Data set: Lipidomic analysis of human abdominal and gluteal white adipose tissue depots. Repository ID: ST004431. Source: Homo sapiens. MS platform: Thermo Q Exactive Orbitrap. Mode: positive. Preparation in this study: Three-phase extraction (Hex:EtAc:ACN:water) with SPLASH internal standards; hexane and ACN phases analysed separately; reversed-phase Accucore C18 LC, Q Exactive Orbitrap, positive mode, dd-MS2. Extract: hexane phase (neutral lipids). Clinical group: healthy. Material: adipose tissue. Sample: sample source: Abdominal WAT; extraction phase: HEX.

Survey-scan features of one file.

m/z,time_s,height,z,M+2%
253.1439,14,3.2e4,-,-
346.8409,14,3.1e4,-,-
312.2255,16,3.7e4,-,-
272.1862,16,3.3e4,-,-
560.4172,19,2.8e4,-,-
259.1330,25,2.7e4,-,-
667.4799,27,4.2e4,-,-
906.8447,27,3.3e4,-,-
295.1909,27,2.5e4,-,-
419.2481,30,3.2e4,-,-
453.8013,30,3.0e4,-,-
484.3453,30,2.8e4,-,-
440.8717,33,2.8e4,-,-
492.8664,35,3.9e4,-,-
297.8980,35,3.4e4,-,-
297.2064,38,3.7e4,-,-
316.2123,46,5.8e5,-,-
430.9147,46,2.9e5,-,-
608.3864,46,2.8e5,-,-
362.9268,46,2.6e5,-,-
652.4130,46,1.7e5,-,-
696.4393,46,1.3e5,-,-
327.2018,48,1.6e6,-,-
284.2072,48,1.6e6,-,-
476.3075,48,1.3e6,-,-
520.3337,48,7.8e5,-,-
564.3600,48,4.0e5,-,-
328.2137,48,3.2e5,-,-
402.2343,48,1.9e5,-,-
492.8851,48,1.5e5,-,-
368.8832,48,9.7e4,-,-
270.1916,51,1.6e6,-,-
402.2705,51,1.4e6,-,-
342.2128,51,1.3e6,-,-
298.1865,51,1.2e6,-,-
262.2190,51,1.1e6,-,-
386.2390,51,9.3e5,-,-
312.2021,51,8.7e5,-,-
328.2334,51,5.4e5,1,28
273.1677,51,4.7e5,-,-
430.2657,51,4.3e5,-,-
298.2228,51,3.5e5,-,-
300.2783,51,2.7e5,-,-
372.2597,51,2.5e5,-,-
286.2019,51,8.2e4,-,-
302.1967,51,8.2e4,-,-
268.2124,54,1.0e6,-,-
252.2174,54,7.8e5,-,-
255.1576,54,5.3e5,-,-
299.1107,54,4.5e5,-,-
309.2276,54,4.3e5,-,-
295.2122,54,3.0e5,-,-
293.1964,54,1.8e5,-,-
267.1596,54,1.2e5,-,-
279.1807,54,7.6e4,-,-
368.2645,57,1.2e5,-,-
310.2230,57,1.0e5,-,-
330.1915,57,8.0e4,-,-
262.1290,59,1.1e6,-,-
251.1646,59,8.6e4,-,-
549.3810,59,6.6e4,-,-
297.2065,59,5.4e4,-,-
318.2815,62,1.6e6,1,-
300.2903,62,1.6e6,1,-
318.3008,62,1.4e6,-,-
304.3004,62,1.1e6,1,-
376.3065,62,7.2e5,1,-
357.1476,62,6.7e5,-,-
371.1633,62,6.1e5,1,-
414.2858,62,5.8e5,-,-
773.5465,62,4.9e5,-,-
341.1965,62,4.5e5,-,-
343.2960,62,4.5e5,-,-
311.1858,62,4.2e5,-,-
460.2710,62,3.9e5,-,-
371.3275,62,3.8e5,-,-
354.2284,62,3.8e5,-,-
474.3074,62,3.0e5,-,-
415.2123,62,2.9e5,-,-
356.2435,62,2.8e5,-,-
395.3649,62,2.6e5,-,-
288.2538,62,2.5e5,-,-
271.1891,62,2.5e5,-,-
432.2388,62,2.3e5,-,-
265.1805,62,2.2e5,-,-
682.3643,62,2.2e5,-,-
343.1319,62,2.1e5,-,-
380.3378,62,2.0e5,-,-
267.1235,62,2.0e5,-,-
385.1787,62,2.0e5,-,-
337.2008,62,2.0e5,-,-
730.5231,62,1.9e5,-,-
294.2644,62,1.9e5,-,-
336.3114,62,1.8e5,-,-
548.3472,62,1.7e5,-,-
504.3211,62,1.7e5,-,-
285.1336,62,1.6e5,-,-
286.3107,62,1.6e5,-,-
460.2942,62,1.6e5,-,-
295.1910,62,1.6e5,-,-
